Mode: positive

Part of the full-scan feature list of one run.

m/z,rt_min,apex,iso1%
751.402,14.72,4.4e1,-
779.516,14.73,1.8e2,48
822.522,14.73,1.7e2,51
821.496,14.73,6.9e1,-
629.271,14.73,4.9e1,-
763.463,14.73,4.7e1,-
469.282,14.73,4.3e1,-
292.224,14.74,1.8e2,-
777.444,14.74,1.5e2,-
310.234,14.74,1.4e2,-
278.246,14.74,1.4e2,21
816.415,14.74,1.2e2,-
808.508,14.74,1.1e2,-
814.512,14.74,9.9e1,-
833.418,14.74,9.6e1,-
623.265,14.75,6.7e1,-
877.526,14.75,5.6e1,-
660.284,14.75,5.2e1,-
816.435,14.76,1.1e2,-
717.396,14.76,6.1e1,-
642.283,14.76,5.5e1,-
543.384,14.76,7.9e1,-
741.454,14.76,4.4e1,-
760.426,14.77,1.4e2,-
675.288,14.77,6.6e1,-
469.273,14.77,4.5e1,-
878.527,14.77,4.3e1,-
641.284,14.78,8.7e1,-
658.286,14.78,8.3e1,-
773.404,14.78,7.3e1,-
719.281,14.78,6.2e1,-
655.287,14.79,1.7e2,-
819.472,14.79,1.7e2,-
703.284,14.79,1.2e2,-
647.381,14.79,4.6e1,-
782.507,14.79,4.4e1,-
632.388,14.79,4.3e1,-
686.281,14.80,1.1e2,-
780.535,14.80,9.0e1,-
733.373,14.80,6.7e1,-
